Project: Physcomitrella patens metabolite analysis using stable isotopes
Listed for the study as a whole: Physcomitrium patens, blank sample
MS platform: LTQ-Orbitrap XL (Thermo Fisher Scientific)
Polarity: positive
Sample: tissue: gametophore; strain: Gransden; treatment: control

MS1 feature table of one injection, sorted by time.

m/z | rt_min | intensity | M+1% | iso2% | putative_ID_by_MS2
412.218 | 22.24 | 3.5e6 | 19 | 2 |
377.180 | 22.24 | 3.2e6 | 19 | - |
806.402 | 22.24 | 5.5e5 | 37 | 9 |
789.375 | 22.24 | 5.2e5 | 35 | 9 |
359.170 | 22.24 | 3.3e5 | 15 | - |
321.217 | 22.24 | 2.9e5 | 20 | - |
449.111 | 22.24 | 2.0e5 | 14 | 7 |
440.249 | 22.24 | 1.9e5 | 17 | - |
186.956 | 22.64 | 1.9e5 | - | - |
360.228 | 22.68 | 9.6e6 | 21 | 2 |
290.160 | 22.68 | 2.3e6 | 14 | 1 |
384.186 | 22.68 | 4.7e5 | 18 | 2 |
234.097 | 22.68 | 2.3e5 | 8 | - |
367.160 | 22.68 | 2.0e5 | 17 | - |
364.223 | 22.71 | 1.8e5 | 18 | - |
410.202 | 23.01 | 1.4e6 | 19 | 1 |
393.176 | 23.01 | 1.2e6 | 18 | 1 |
438.233 | 23.01 | 2.0e5 | 19 | - |
761.351 | 23.05 | 2.0e5 | 39 | 8 |
1118.262 | 23.08 | 9.5e5 | 9 | 1 |
1118.061 | 23.08 | 9.5e5 | 18 | 1 |
1117.861 | 23.08 | 8.0e5 | 45 | 2 |
1118.462 | 23.08 | 7.0e5 | 6 | - |
1118.662 | 23.08 | 5.7e5 | 4 | - |
1117.661 | 23.08 | 4.6e5 | - | - |
1114.863 | 23.12 | 3.1e6 | 19 | - |
1115.062 | 23.12 | 2.7e6 | 9 | - |
1114.663 | 23.12 | 2.5e6 | 43 | 2 |
1115.262 | 23.12 | 2.3e6 | 7 | - |
1114.463 | 23.12 | 1.4e6 | 109 | 4 |
1114.263 | 23.12 | 5.3e5 | - | - |
1393.076 | 23.12 | 3.6e5 | 127 | - |
1392.826 | 23.12 | 2.3e5 | 182 | - |
354.176 | 23.12 | 2.1e5 | 14 | - |
395.191 | 23.16 | 4.0e5 | 16 | - |
492.317 | 23.23 | 1.9e5 | 26 | - |
354.176 | 23.48 | 6.3e5 | 15 | - |
490.228 | 23.60 | 8.5e5 | 25 | 3 |
473.202 | 23.60 | 3.0e5 | 25 | 3 |
207.138 | 23.60 | 2.2e5 | 13 | - |
652.298 | 23.84 | 2.1e5 | 35 | 7 |
635.271 | 23.88 | 3.2e6 | 38 | 8 |
1118.061 | 23.88 | 3.2e5 | 18 | - |
1118.262 | 23.92 | 2.9e5 | 12 | - |
1117.861 | 23.92 | 2.5e5 | 43 | - |
1118.462 | 23.92 | 2.4e5 | 8 | - |
1118.662 | 23.92 | 1.7e5 | - | - |
388.160 | 24.00 | 2.8e5 | 18 | - |
186.956 | 24.12 | 3.6e5 | 4 | - |
158.961 | 24.12 | 2.7e5 | - | - |
1114.863 | 24.15 | 6.3e5 | 20 | - |
1115.063 | 24.15 | 6.2e5 | 13 | - |
1114.663 | 24.15 | 5.4e5 | 39 | 2 |
1115.263 | 24.15 | 4.8e5 | 6 | - |
1115.463 | 24.19 | 3.5e5 | 4 | - |
158.003 | 24.28 | 1.8e5 | - | - |
450.187 | 24.32 | 8.2e5 | 23 | 2 |
318.139 | 24.69 | 2.5e5 | 38 | - |
186.956 | 24.69 | 1.9e5 | - | - |
571.087 | 24.72 | 5.2e5 | 33 | 5 |
652.298 | 24.76 | 1.8e5 | 34 | 6 |
635.271 | 24.83 | 4.6e6 | 38 | 8 |
258.243 | 24.98 | 2.3e5 | 16 | - |
186.956 | 25.24 | 3.0e5 | 3 | - |
457.207 | 25.32 | 3.8e5 | 24 | 2 |
287.055 | 25.41 | 5.8e5 | 17 | - |
149.045 | 25.49 | 1.6e5 | 3 | 5 |
409.207 | 25.53 | 9.8e5 | 19 | 1 |
426.233 | 25.53 | 5.8e5 | 20 | 1 |
353.144 | 25.53 | 5.6e5 | 14 | 2 |
186.956 | 25.53 | 2.1e5 | - | - |
186.956 | 25.65 | 2.4e5 | - | - |
158.003 | 25.91 | 1.7e5 | - | - |
163.133 | 26.12 | 3.8e5 | 8 | - |
356.228 | 26.56 | 1.7e5 | 17 | - |
207.159 | 26.90 | 1.1e6 | 11 | 1 |
224.186 | 26.90 | 7.9e5 | 10 | 1 |
252.217 | 26.90 | 2.6e5 | 11 | - |
571.087 | 26.94 | 4.3e5 | 31 | 6 |
573.103 | 27.18 | 3.2e5 | 33 | 6 |
573.103 | 27.66 | 5.4e5 | 34 | 6 |
696.323 | 27.78 | 1.6e5 | 38 | 8 |
186.956 | 27.87 | 2.2e5 | 2 | - |
442.228 | 28.33 | 9.8e6 | 20 | 4 |
866.423 | 28.33 | 1.1e6 | 40 | 11 |
249.060 | 28.33 | 9.3e5 | 10 | 1 |
849.396 | 28.33 | 5.9e5 | 41 | 10 |
231.050 | 28.33 | 3.6e5 | 7 | - |
447.184 | 28.33 | 3.4e5 | 17 | - |
247.045 | 28.33 | 2.7e5 | 8 | - |
470.260 | 28.33 | 2.4e5 | 18 | - |
317.123 | 28.33 | 2.3e5 | 14 | - |
333.118 | 28.33 | 2.2e5 | 13 | - |
201.039 | 28.33 | 1.8e5 | 6 | - |
127.039 | 28.33 | 1.7e5 | 4 | - |
351.128 | 28.37 | 8.8e5 | 15 | 1 |
369.139 | 28.37 | 6.9e5 | 16 | - |
425.202 | 28.37 | 5.6e5 | 21 | 2 |
305.123 | 28.37 | 2.0e5 | 12 | - |
649.287 | 28.40 | 6.8e5 | 35 | 7 |
177.149 | 28.70 | 1.6e5 | - | - |
289.071 | 28.79 | 1.9e5 | 17 | - |
589.098 | 28.84 | 3.7e5 | 32 | 6 |
539.249 | 28.92 | 2.0e6 | 30 | 6 |
320.170 | 28.92 | 5.8e5 | 15 | - |
287.055 | 29.18 | 4.1e5 | 17 | - |
539.249 | 29.56 | 6.2e5 | 29 | - |
334.186 | 30.03 | 1.8e5 | 17 | - |
271.242 | 30.03 | 1.7e5 | 21 | - |
571.087 | 30.07 | 9.3e5 | 34 | - |
186.956 | 30.24 | 2.2e5 | - | - |
571.087 | 30.58 | 7.8e5 | 32 | - |
573.103 | 30.70 | 4.4e5 | 32 | - |
102.091 | 30.70 | 1.7e5 | - | - |
186.956 | 30.99 | 2.5e5 | 4 | - |
213.149 | 31.04 | 4.2e5 | 12 | - |
195.138 | 31.04 | 1.9e5 | 10 | - |
244.191 | 31.55 | 4.6e5 | 13 | - |
362.217 | 32.70 | 1.6e5 | 16 | - |
102.091 | 32.74 | 1.8e5 | - | - |
102.091 | 32.99 | 2.2e5 | - | - | C5H12NO+
102.091 | 33.04 | 2.0e5 | - | - | C5H12NO+
675.266 | 33.29 | 2.4e5 | 53 | 11 |
186.956 | 33.63 | 9.2e5 | 4 | - |
1151.640 | 33.63 | 4.9e5 | 192 | - |
227.983 | 33.63 | 2.6e5 | 5 | - |
199.988 | 33.63 | 2.3e5 | 4 | - |
228.268 | 33.76 | 4.6e5 | 16 | - |
102.091 | 33.81 | 2.0e5 | - | - |
318.300 | 34.32 | 3.1e5 | 19 | - |
102.091 | 34.78 | 1.9e5 | - | - |
102.092 | 35.32 | 1.9e5 | - | - |
102.091 | 35.44 | 2.2e5 | - | - |
228.196 | 35.52 | 7.9e5 | 13 | 1 |
223.063 | 35.68 | 1.2e6 | 6 | 10 |
224.063 | 35.68 | 1.7e5 | 2 | 5 |
102.092 | 36.30 | 1.7e5 | - | - |
102.091 | 36.56 | 2.5e5 | - | - |
165.076 | 36.70 | 2.0e5 | 5 | - |
387.180 | 36.73 | 5.9e6 | 24 | 2 |
404.207 | 36.73 | 5.6e6 | 24 | 3 |
790.380 | 36.73 | 2.4e6 | 50 | 13 |
285.133 | 36.73 | 2.7e5 | 16 | - |
474.249 | 36.73 | 2.6e5 | 27 | 3 |
488.264 | 36.73 | 2.5e5 | 26 | 3 |
489.227 | 36.73 | 2.4e5 | 37 | 4 |
267.123 | 36.73 | 1.8e5 | 15 | - |
249.206 | 36.80 | 2.7e6 | 14 | 1 |
432.238 | 36.80 | 2.2e6 | 27 | - |
418.222 | 36.80 | 1.4e6 | 25 | 2 |
266.233 | 36.80 | 1.1e6 | 15 | 1 |
294.264 | 36.80 | 2.9e5 | 15 | - |
280.248 | 36.80 | 1.7e5 | 14 | - |
102.091 | 37.03 | 2.6e5 | - | - |
256.300 | 37.15 | 4.4e5 | 20 | - |
371.363 | 37.15 | 1.6e5 | 25 | - |
102.091 | 37.42 | 2.6e5 | - | - |
599.409 | 37.60 | 5.1e5 | 45 | 10 |
330.337 | 37.86 | 2.1e5 | 20 | - |
1133.678 | 38.54 | 3.5e5 | 187 | - |
102.091 | 39.14 | 2.1e5 | - | - |
502.293 | 39.42 | 1.7e5 | 25 | - |
502.293 | 39.95 | 2.5e5 | 26 | 4 |
102.092 | 40.22 | 1.7e5 | - | - |
599.410 | 40.27 | 3.7e5 | 46 | 9 |
284.331 | 40.27 | 3.3e5 | 21 | - |
399.395 | 40.27 | 2.2e5 | 25 | - |
544.340 | 40.31 | 4.6e5 | 30 | 4 |
520.340 | 40.40 | 6.9e5 | 28 | 3 |
343.266 | 40.49 | 1.9e5 | 18 | 3 |
460.269 | 40.69 | 1.6e6 | 29 | 3 |
446.254 | 40.69 | 1.4e6 | 27 | 3 |
415.211 | 40.73 | 3.3e6 | 27 | 3 |
432.238 | 40.73 | 2.7e6 | 27 | 3 |
846.442 | 40.73 | 8.6e5 | 55 | 16 |
502.280 | 40.73 | 1.6e5 | 29 | - |
102.091 | 40.76 | 1.9e5 | - | - |
358.368 | 40.88 | 2.2e5 | 21 | - |
544.340 | 40.92 | 4.2e5 | 31 | 4 |
102.091 | 40.97 | 2.1e5 | - | - |
271.242 | 41.01 | 1.6e5 | 18 | - |
374.363 | 41.14 | 2.2e5 | 21 | - |
520.340 | 41.14 | 1.7e5 | 28 | 3 |
102.092 | 41.28 | 2.1e5 | - | - |
102.091 | 41.87 | 1.8e5 | - | - | C5H12NO+
454.293 | 41.91 | 3.3e5 | 23 | - |
223.064 | 42.14 | 3.3e5 | 5 | 8 |
297.083 | 42.14 | 2.9e5 | 20 | 11 |
341.251 | 42.46 | 1.7e5 | 19 | 2 |
102.091 | 42.68 | 1.7e5 | - | - |
102.091 | 43.04 | 1.6e5 | - | - |
621.271 | 43.27 | 4.7e5 | 38 | 8 |
496.340 | 43.71 | 8.3e5 | 27 | 3 |
954.615 | 44.44 | 2.7e5 | 55 | 15 |
650.439 | 44.77 | 2.5e5 | 34 | 6 |
888.530 | 45.65 | 1.7e5 | 48 | 14 |
389.112 | 46.65 | 1.7e5 | 21 | 14 |
327.271 | 46.69 | 2.0e5 | 19 | - |
338.342 | 47.22 | 1.2e6 | 24 | - |
1004.630 | 47.27 | 1.7e5 | 61 | 19 |
623.287 | 48.47 | 4.1e5 | 39 | 7 |
724.464 | 48.47 | 3.3e5 | 45 | 10 |
689.427 | 48.47 | 1.9e5 | 47 | 10 |
527.374 | 48.47 | 1.6e5 | 34 | 5 |
585.452 | 49.26 | 6.9e5 | 39 | 8 |
764.531 | 49.31 | 2.0e6 | 49 | 14 |
747.505 | 49.31 | 2.4e5 | 47 | 11 |
769.487 | 49.31 | 1.6e5 | 46 | 11 |
639.499 | 49.67 | 1.8e5 | 50 | 8 |
980.631 | 49.72 | 9.1e5 | 59 | 19 |
750.480 | 50.10 | 5.8e5 | 45 | 12 |
715.443 | 50.10 | 2.9e5 | 43 | 9 |
553.390 | 50.10 | 1.9e5 | 37 | 7 |
776.233 | 50.30 | 5.1e5 | 73 | 57 |
726.479 | 50.45 | 4.1e5 | 41 | 8 |
748.464 | 50.64 | 5.5e5 | 47 | 11 |
731.437 | 50.64 | 2.3e5 | 46 | 11 |
930.616 | 50.74 | 4.2e5 | 56 | 17 |
724.464 | 51.37 | 3.1e5 | 44 | 9 |
956.631 | 51.96 | 4.7e5 | 61 | 20 |
998.298 | 52.25 | 1.9e5 | 89 | 71 |
607.295 | 52.50 | 7.1e6 | 41 | 6 |
850.257 | 52.50 | 5.0e5 | 81 | 57 |
1213.585 | 52.50 | 4.4e5 | 83 | 35 |
629.278 | 52.50 | 2.0e5 | 40 | 7 |
864.274 | 52.50 | 2.0e5 | 70 | 50 |
1006.656 | 52.87 | 3.9e5 | 56 | 21 |
766.554 | 54.05 | 6.0e5 | 47 | 12 |
608.302 | 54.20 | 1.7e5 | - | - |
982.662 | 54.50 | 3.1e5 | 61 | 20 |
926.599 | 54.70 | 3.8e5 | 57 | 16 |
282.285 | 55.35 | 2.1e5 | 20 | - |
842.596 | 55.61 | 1.7e5 | 56 | 14 |
1012.319 | 56.17 | 2.3e5 | 94 | 86 |
